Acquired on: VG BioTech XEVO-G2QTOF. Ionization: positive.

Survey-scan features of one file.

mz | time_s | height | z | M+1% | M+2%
186.979 | 493 | 2.7e2 | - | - | -
156.990 | 493 | 2.1e2 | - | - | -
199.990 | 493 | 1.2e2 | - | - | -
186.983 | 494 | 2.1e2 | - | - | -
91.506 | 494 | 1.7e2 | - | - | -
141.983 | 494 | 1.5e2 | - | - | -
90.506 | 494 | 3.3e2 | - | - | -
113.018 | 494 | 1.8e2 | - | - | -
490.827 | 494 | 1.4e2 | - | - | -
227.201 | 494 | 1.2e2 | - | - | -
149.930 | 494 | 1.3e2 | - | - | -
182.986 | 494 | 1.2e2 | - | - | -
110.019 | 495 | 2.4e2 | - | - | -
223.988 | 495 | 1.9e2 | - | - | -
109.522 | 495 | 1.4e2 | - | - | -
186.957 | 495 | 2.2e2 | - | - | -
128.950 | 495 | 1.6e2 | - | - | -
213.184 | 495 | 1.6e2 | - | - | -
130.965 | 495 | 1.5e2 | - | - | -
170.466 | 495 | 1.1e2 | - | - | -
251.142 | 495 | 1.3e2 | - | - | -
224.164 | 496 | 2.6e2 | - | - | -
112.518 | 496 | 2.2e2 | - | - | -
279.234 | 496 | 2.3e2 | - | - | -
293.211 | 496 | 2.0e2 | - | - | -
297.241 | 496 | 1.6e2 | - | - | -
181.158 | 496 | 1.2e2 | - | - | -
251.200 | 496 | 1.2e2 | - | - | -
267.174 | 496 | 1.2e2 | - | - | -
190.960 | 497 | 1.4e2 | - | - | -
293.208 | 497 | 1.8e2 | - | - | -
111.116 | 497 | 1.6e2 | - | - | -
153.129 | 497 | 1.4e2 | - | - | -
154.988 | 497 | 1.2e2 | - | - | -
199.168 | 498 | 2.7e2 | - | - | -
113.016 | 498 | 1.9e2 | - | - | -
195.996 | 498 | 1.4e2 | - | - | -
171.150 | 499 | 1.5e2 | - | - | -
227.202 | 499 | 1.2e2 | - | - | -
251.199 | 499 | 1.3e2 | - | - | -
156.990 | 500 | 2.2e2 | - | - | -
163.039 | 500 | 1.6e2 | - | - | -
188.955 | 500 | 1.6e2 | - | - | -
265.157 | 500 | 1.2e2 | - | - | -
148.059 | 500 | 1.3e2 | - | - | -
169.085 | 500 | 1.2e2 | - | - | -
141.984 | 500 | 2.3e2 | - | - | -
140.994 | 500 | 1.5e2 | - | - | -
90.504 | 502 | 3.1e2 | - | - | -
110.020 | 502 | 3.0e2 | - | - | -
112.519 | 502 | 2.8e2 | - | - | -
130.048 | 502 | 2.7e2 | - | - | -
142.121 | 502 | 1.6e2 | - | - | -
94.044 | 502 | 1.2e2 | - | - | -
148.061 | 502 | 1.1e2 | - | - | -
281.252 | 502 | 2.2e2 | - | - | -
149.931 | 502 | 1.4e2 | - | - | -
102.034 | 502 | 1.4e2 | - | - | -
227.207 | 502 | 1.4e2 | - | - | -
91.504 | 502 | 2.1e2 | - | - | -
251.204 | 502 | 1.6e2 | - | - | -
169.974 | 503 | 1.3e2 | - | - | -
353.267 | 503 | 1.5e2 | - | - | -
182.960 | 503 | 1.4e2 | - | - | -
101.072 | 503 | 1.2e2 | - | - | -
167.996 | 503 | 1.4e2 | - | - | -
281.242 | 504 | 1.9e2 | - | - | -
224.164 | 504 | 3.6e2 | - | - | -
297.245 | 504 | 1.9e2 | - | - | -
154.989 | 504 | 1.2e2 | - | - | -
335.197 | 504 | 1.4e2 | - | - | -
131.534 | 504 | 1.2e2 | - | - | -
213.188 | 504 | 1.2e2 | - | - | -
90.507 | 505 | 2.9e2 | - | - | -
188.957 | 505 | 1.4e2 | - | - | -
142.124 | 505 | 1.8e2 | - | - | -
195.994 | 506 | 1.5e2 | - | - | -
163.035 | 506 | 1.2e2 | - | - | -
342.296 | 506 | 1.7e2 | - | - | -
335.204 | 506 | 1.6e2 | - | - | -
112.516 | 506 | 1.6e2 | - | - | -
279.230 | 506 | 3.7e2 | - | - | -
156.989 | 507 | 1.8e2 | - | - | -
186.958 | 507 | 1.4e2 | - | - | -
131.532 | 507 | 1.2e2 | - | - | -
90.505 | 507 | 3.1e2 | - | - | -
227.199 | 507 | 1.1e2 | - | - | -
184.983 | 507 | 3.5e2 | - | - | -
91.502 | 507 | 2.1e2 | - | - | -
417.234 | 507 | 2.0e2 | - | - | -
186.980 | 507 | 2.7e2 | - | - | -
491.217 | 508 | 2.3e2 | - | - | -
281.251 | 508 | 2.2e2 | - | - | -
165.985 | 508 | 1.2e2 | - | - | -
141.982 | 508 | 1.9e2 | - | - | -
156.992 | 508 | 1.8e2 | - | - | -
132.532 | 508 | 1.6e2 | - | - | -
130.967 | 508 | 1.6e2 | - | - | -
147.931 | 508 | 1.4e2 | - | - | -
130.005 | 508 | 1.3e2 | - | - | -
